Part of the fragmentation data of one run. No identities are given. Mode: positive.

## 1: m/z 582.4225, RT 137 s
	104.1080 -> 1
	184.0732 -> 22
	506.3589 -> 6
	524.3710 -> 100
	582.4247 -> 16

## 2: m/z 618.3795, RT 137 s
	88.1136 -> 15
	104.1071 -> 1
	500.1530 -> 1
	531.2738 -> 3
	546.3527 -> 3
	558.1876 -> 1
	558.4305 -> 5
	559.1552 -> 6
	559.1940 -> 2
	559.2842 -> 2
	576.4699 -> 1
	577.4106 -> 1
	618.3735 -> 100

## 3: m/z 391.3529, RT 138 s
	57.0709 -> 1
	59.0623 -> 10
	71.0875 -> 4
	113.1305 -> 3
	121.0290 -> 2
	149.0226 -> 100
	167.0325 -> 14
	261.1482 -> 3
	279.1582 -> 8
	310.1619 -> 2
	351.1968 -> 2
	391.3549 -> 24

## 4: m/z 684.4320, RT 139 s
	104.1078 -> 3
	184.0735 -> 4
	203.0005 -> 2
	221.0793 -> 1
	262.0846 -> 1
	281.0659 -> 2
	341.0180 -> 7
	428.7588 -> 2
	429.0745 -> 2
	429.0935 -> 3
	487.2747 -> 5
	501.3579 -> 17
	546.3389 -> 6
	555.3447 -> 5
	555.8227 -> 4
	555.8429 -> 3
	556.3324 -> 26
	556.8324 -> 1
	562.2988 -> 1
	562.3192 -> 4
	566.3978 -> 4
	608.3852 -> 2
	616.1790 -> 3
	622.2791 -> 2
	622.3618 -> 1
	623.3640 -> 1
	624.3425 -> 13
	624.3757 -> 2
	624.4462 -> 2
	625.3173 -> 3
	625.3535 -> 19
	625.3858 -> 1
	638.1558 -> 2
	656.1762 -> 1
	667.3462 -> 1
	684.4277 -> 100

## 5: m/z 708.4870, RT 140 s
	178.1250 -> 3
	184.0742 -> 15
	510.7451 -> 3
	524.3700 -> 3
	525.3737 -> 4
	562.3197 -> 3
	593.5045 -> 1
	648.3400 -> 2
	649.3460 -> 4
	649.3782 -> 1
	650.4374 -> 100
	708.4808 -> 31

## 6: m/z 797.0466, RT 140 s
	104.1072 -> 2
	184.0723 -> 4
	487.2805 -> 12
	488.2800 -> 2
	506.3592 -> 4
	524.3701 -> 67
	525.3751 -> 7
	546.3525 -> 100
	547.3539 -> 10
	627.4654 -> 1
	797.0392 -> 18

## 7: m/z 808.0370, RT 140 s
	104.1071 -> 2
	487.2788 -> 18
	488.2867 -> 2
	546.3530 -> 100
	547.3539 -> 12
	808.0355 -> 26

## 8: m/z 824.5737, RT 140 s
	104.1072 -> 1
	465.2369 -> 14
	487.2794 -> 9
	546.3531 -> 61
	547.3527 -> 1
	568.3330 -> 7
	821.9531 -> 1
	824.5763 -> 100

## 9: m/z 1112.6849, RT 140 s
	104.1070 -> 1
	506.3751 -> 3
	524.3705 -> 100
	525.3744 -> 1
	546.3522 -> 16
	547.3397 -> 2
	547.3606 -> 3
	563.3168 -> 2
	582.4227 -> 45
	589.4342 -> 4
	627.4625 -> 1
	627.4811 -> 3
	628.4929 -> 2
	855.5059 -> 1
	856.5197 -> 3
	1054.6550 -> 3
	1054.6934 -> 1
	1069.7227 -> 14
	1070.7128 -> 9
	1071.7487 -> 1
	1081.7164 -> 1
	1092.6724 -> 4

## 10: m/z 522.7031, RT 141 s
	104.1068 -> 21
	124.9987 -> 8
	184.0720 -> 100
	185.0751 -> 5
	339.2773 -> 10
	341.3041 -> 3
	500.7940 -> 5
	504.3423 -> 41

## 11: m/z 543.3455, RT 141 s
	86.0978 -> 1
	104.1069 -> 6
	162.9454 -> 1
	184.0744 -> 1
	240.0977 -> 1
	260.9241 -> 1
	316.9502 -> 1
	323.2288 -> 1
	329.2125 -> 1
	341.3056 -> 4
	342.3113 -> 1
	373.1946 -> 1
	447.2209 -> 2
	447.2969 -> 1
	459.2159 -> 3
	503.2446 -> 1
	504.8001 -> 1
	506.2976 -> 3
	506.3524 -> 14
	507.3589 -> 1
	513.8073 -> 5
	514.3115 -> 1
	524.3644 -> 1
	541.6152 -> 1
	543.3427 -> 100

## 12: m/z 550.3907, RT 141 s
	86.0973 -> 1
	104.1056 -> 1
	119.0852 -> 3
	124.9993 -> 1
	133.0650 -> 1
	184.0727 -> 42
	235.1424 -> 1
	237.1628 -> 2
	279.1207 -> 1
	309.1260 -> 1
	398.2029 -> 1
	399.2143 -> 1
	413.1965 -> 1
	477.1739 -> 1
	490.2801 -> 1
	491.2893 -> 3
	506.3544 -> 4
	521.2596 -> 2
	532.3715 -> 4
	533.2816 -> 14
	548.6099 -> 1
	550.3838 -> 100

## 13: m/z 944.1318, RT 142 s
	104.1068 -> 5
	105.1110 -> 1
	487.2796 -> 5
	487.3116 -> 1
	488.2662 -> 1
	524.3635 -> 1
	524.3894 -> 1
	546.3502 -> 41
	547.3629 -> 2
	562.3191 -> 3
	562.3535 -> 1
	644.3732 -> 1
	686.3157 -> 2
	737.4506 -> 1
	786.4493 -> 2
	786.9897 -> 1
	816.0181 -> 21
	816.5251 -> 9
	840.5353 -> 1
	901.4783 -> 2
	937.5001 -> 1
	938.5353 -> 1
	944.1356 -> 100

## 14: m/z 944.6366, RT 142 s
	104.1071 -> 5
	370.3754 -> 1
	487.2743 -> 3
	524.3627 -> 3
	525.3675 -> 1
	546.3515 -> 30
	547.3550 -> 11
	560.3773 -> 1
	562.2941 -> 1
	562.3252 -> 1
	737.4276 -> 1
	760.3503 -> 1
	787.0095 -> 2
	816.0191 -> 6
	816.5159 -> 17
	817.0092 -> 1
	817.0386 -> 3
	840.4658 -> 1
	840.5517 -> 1
	886.5449 -> 2
	941.6295 -> 2
	944.6414 -> 100

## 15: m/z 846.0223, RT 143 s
	104.1062 -> 16
	184.0759 -> 3
	487.2769 -> 17
	488.2875 -> 3
	524.3676 -> 6
	524.4028 -> 1
	546.3517 -> 67
	547.3499 -> 7
	547.3749 -> 1
	562.3309 -> 2
	686.3198 -> 2
	786.3187 -> 2
	786.4730 -> 2
	798.0474 -> 1
	813.3994 -> 2
	815.5220 -> 1
	816.0209 -> 100
	816.5167 -> 25
	816.5865 -> 1
	828.5049 -> 2
	828.5325 -> 3
	843.3348 -> 4
	846.0264 -> 87

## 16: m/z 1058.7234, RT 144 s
	487.2784 -> 1
	524.3707 -> 22
	525.3757 -> 2
	546.3525 -> 11
	547.3540 -> 1
	627.4678 -> 1
	1047.7371 -> 100
	1048.7377 -> 22
	1058.7225 -> 85

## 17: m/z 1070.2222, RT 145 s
	487.2773 -> 20
	488.2830 -> 8
	546.3522 -> 100
	547.3558 -> 55
	1067.2977 -> 5
	1070.2185 -> 95

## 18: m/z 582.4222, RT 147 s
	104.1073 -> 2
	184.0731 -> 11
	506.3605 -> 8
	524.3713 -> 100
	582.4252 -> 14

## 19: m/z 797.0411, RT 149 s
	104.1074 -> 3
	184.0736 -> 4
	487.2806 -> 12
	506.3630 -> 4
	524.3711 -> 73
	525.3727 -> 6
	546.3536 -> 100
	547.3605 -> 9
	627.4746 -> 1
	797.0403 -> 20

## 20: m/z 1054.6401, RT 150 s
	506.3608 -> 2
	524.3705 -> 100
	530.3782 -> 2
	531.3851 -> 2
	546.3469 -> 3
	547.3563 -> 1
	1054.6416 -> 19

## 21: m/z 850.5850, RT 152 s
	104.1085 -> 1
	465.2374 -> 10
	487.2790 -> 8
	546.3521 -> 49
	568.3350 -> 5
	572.3690 -> 1
	637.2988 -> 1
	659.2864 -> 2
	667.4557 -> 1
	696.3572 -> 1
	763.3251 -> 1
	791.4125 -> 1
	791.4427 -> 1
	850.5909 -> 100

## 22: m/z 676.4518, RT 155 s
	184.0723 -> 19
	557.1588 -> 2
	581.2424 -> 2
	616.1780 -> 98
	617.1956 -> 1
	637.3112 -> 1
	676.4567 -> 100

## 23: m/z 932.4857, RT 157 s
	279.1590 -> 2
	581.2432 -> 10
	637.3063 -> 100
	654.3323 -> 56
	932.4840 -> 18

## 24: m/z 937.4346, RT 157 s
	219.1759 -> 1
	301.1410 -> 38
	583.3874 -> 4
	584.3870 -> 1
	637.3052 -> 4
	638.3079 -> 2
	654.3353 -> 2
	659.2883 -> 94
	937.4418 -> 100

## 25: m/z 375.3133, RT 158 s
	57.0705 -> 4
	85.0673 -> 3
	101.0598 -> 2
	109.1002 -> 3
	149.1356 -> 2
	256.9555 -> 1
	293.2296 -> 4
	315.2277 -> 14
	357.2699 -> 3
	357.2955 -> 100
	358.3117 -> 1

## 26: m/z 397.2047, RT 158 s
	69.0377 -> 1
	81.0321 -> 1
	91.0625 -> 2
	107.0816 -> 1
	111.0491 -> 2
	119.0264 -> 1
	119.0854 -> 37
	129.0555 -> 2
	133.0606 -> 6
	135.0723 -> 1
	135.0844 -> 3
	207.0995 -> 4
	263.1282 -> 20
	296.1892 -> 1
	315.2166 -> 2
	315.2303 -> 5
	397.2050 -> 100

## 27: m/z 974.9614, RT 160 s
	525.1790 -> 1
	581.2380 -> 11
	582.2387 -> 2
	637.3032 -> 100
	638.3073 -> 20
	639.3091 -> 5
	640.3116 -> 2
	654.3302 -> 23
	655.3346 -> 5
	656.3397 -> 1
	659.2858 -> 67
	660.2883 -> 12
	966.4382 -> 4
	966.9437 -> 2
	974.9574 -> 84

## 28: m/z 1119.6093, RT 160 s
	59.0621 -> 3
	341.2946 -> 2
	342.3051 -> 2
	464.3103 -> 4
	465.3228 -> 2
	482.3206 -> 15
	483.1854 -> 1
	483.2397 -> 2
	483.2682 -> 1
	483.3258 -> 11
	483.3504 -> 2
	589.3278 -> 100
	637.3024 -> 1
	659.2890 -> 7
	717.2532 -> 2
	975.4038 -> 1
	975.4362 -> 3
	975.9328 -> 2
	976.4201 -> 2
	1057.4808 -> 6
	1071.3965 -> 1
	1089.3800 -> 2
	1089.4849 -> 1
	1089.6455 -> 2
	1090.0765 -> 1
	1101.6415 -> 2
	1119.6104 -> 66

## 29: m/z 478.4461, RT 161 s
	88.1120 -> 63
	161.1245 -> 1
	337.2570 -> 5
	418.1682 -> 3
	443.2686 -> 3
	461.2485 -> 9
	478.4444 -> 100

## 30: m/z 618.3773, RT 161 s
	88.0802 -> 1
	88.1126 -> 22
	119.0844 -> 2
	263.1283 -> 1
	307.1245 -> 1
	397.2004 -> 1
	501.2983 -> 1
	531.2556 -> 1
	531.2797 -> 4
	558.1901 -> 1
	559.1613 -> 3
	559.1865 -> 1
	560.3475 -> 1
	618.3728 -> 100

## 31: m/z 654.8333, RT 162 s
	337.0243 -> 5
	338.0271 -> 1
	393.0862 -> 5
	394.0907 -> 2
	469.1176 -> 3
	470.1194 -> 1
	525.1805 -> 15
	526.1854 -> 9
	581.2428 -> 47
	582.2473 -> 32
	637.3055 -> 81
	638.3091 -> 100
	639.3166 -> 1
	654.8320 -> 3

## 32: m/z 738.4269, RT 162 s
	101.1075 -> 5
	102.0908 -> 10
	102.1276 -> 62
	525.1780 -> 6
	581.2374 -> 38
	637.3056 -> 100
	659.2822 -> 4
	736.0387 -> 2

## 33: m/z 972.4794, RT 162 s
	525.1793 -> 2
	581.2428 -> 15
	582.2435 -> 3
	637.3048 -> 100
	638.3109 -> 23
	654.3319 -> 47
	655.3350 -> 7
	972.4817 -> 33

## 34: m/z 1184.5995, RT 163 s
	119.0858 -> 2
	263.1269 -> 1
	307.1176 -> 2
	397.2010 -> 5
	411.1800 -> 3
	531.2747 -> 100
	548.2996 -> 13
	637.3066 -> 11
	654.3300 -> 6
	1184.6025 -> 52

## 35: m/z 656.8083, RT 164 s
	337.0254 -> 2
	338.0311 -> 2
	339.0275 -> 2
	393.0887 -> 2
	394.0912 -> 2
	470.1121 -> 3
	525.1786 -> 6
	526.1851 -> 4
	527.1855 -> 8
	528.1970 -> 2
	581.2415 -> 19
	582.2498 -> 10
	583.2467 -> 43
	584.2573 -> 14
	616.1699 -> 12
	637.3016 -> 75
	638.3070 -> 8
	639.3094 -> 100
	640.3155 -> 52
	648.2901 -> 3
	654.3309 -> 13
	654.7231 -> 1
	656.8052 -> 25

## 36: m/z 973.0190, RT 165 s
	393.0922 -> 1
	525.1899 -> 1
	581.2410 -> 9
	582.2456 -> 4
	617.1751 -> 1
	637.3040 -> 100
	638.3074 -> 61
	639.3047 -> 5
	654.3324 -> 35
	655.3440 -> 16
	656.3243 -> 2

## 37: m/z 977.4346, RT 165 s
	340.1832 -> 2
	341.1522 -> 4
	341.2492 -> 7
	369.3012 -> 2
	637.2927 -> 2
	638.3098 -> 3
	639.3137 -> 2
	640.3199 -> 1
	659.2862 -> 82
	659.7842 -> 3
	659.8086 -> 1
	660.2873 -> 13
	661.3022 -> 3
	675.2545 -> 3
	675.2979 -> 1
	707.2950 -> 1
	823.3809 -> 1
	919.4531 -> 2
	933.3630 -> 3
	977.4359 -> 100

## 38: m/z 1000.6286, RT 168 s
	104.1079 -> 3
	151.0959 -> 27
	347.3145 -> 35
	364.3419 -> 95
	411.3417 -> 1
	532.3597 -> 4
	560.3597 -> 2
	617.1620 -> 1
	618.1705 -> 2
	618.1985 -> 2
	643.3125 -> 2
	659.2968 -> 5
	660.2754 -> 4
	744.3582 -> 2
	837.4441 -> 2
	894.3773 -> 1
	938.4073 -> 6
	938.4830 -> 2
	938.7727 -> 2
	940.3885 -> 9
	940.5530 -> 3
	970.9539 -> 2
	1000.6323 -> 100

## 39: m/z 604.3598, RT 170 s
	73.0767 -> 1
	74.0977 -> 10
	88.1101 -> 1
	119.0850 -> 2
	133.0659 -> 1
	185.0895 -> 1
	207.1021 -> 1
	211.1128 -> 1
	235.1471 -> 1
	243.1174 -> 1
	263.1273 -> 2
	263.1689 -> 1
	301.1353 -> 1
	313.2652 -> 1
	325.2710 -> 25
	326.2752 -> 29
	397.1964 -> 2
	411.1882 -> 1
	435.1891 -> 1
	441.3205 -> 3
	441.3397 -> 1
	487.2819 -> 3
	517.2816 -> 1
	531.2737 -> 12
	544.3861 -> 1
	545.3055 -> 1
	546.3630 -> 4
	563.2400 -> 1
	569.4238 -> 1
	587.3158 -> 1
	587.3412 -> 1
	587.3680 -> 1
	587.3956 -> 1
	602.4020 -> 1
	602.4515 -> 2
	604.3629 -> 100

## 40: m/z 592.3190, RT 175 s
	59.0629 -> 3
	119.0883 -> 1
	143.1407 -> 1
	313.3147 -> 2
	313.3286 -> 2
	314.3227 -> 4
	314.3428 -> 1
	321.0253 -> 7
	377.0901 -> 47
	395.0979 -> 2
	433.1541 -> 100
	449.2438 -> 1
	451.1640 -> 1
	533.2765 -> 2
	534.2819 -> 2
	548.1926 -> 2
	557.4446 -> 4
	575.2894 -> 12
	575.3483 -> 2
	575.4678 -> 7

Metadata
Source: Mus musculus
Study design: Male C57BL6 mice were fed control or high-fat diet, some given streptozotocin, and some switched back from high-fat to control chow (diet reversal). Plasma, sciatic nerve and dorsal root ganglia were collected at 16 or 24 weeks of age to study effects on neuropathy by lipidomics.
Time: 16 weeks of age
Strain: C57BL/6
Material: plasma
Treatment: high-fat diet
Project: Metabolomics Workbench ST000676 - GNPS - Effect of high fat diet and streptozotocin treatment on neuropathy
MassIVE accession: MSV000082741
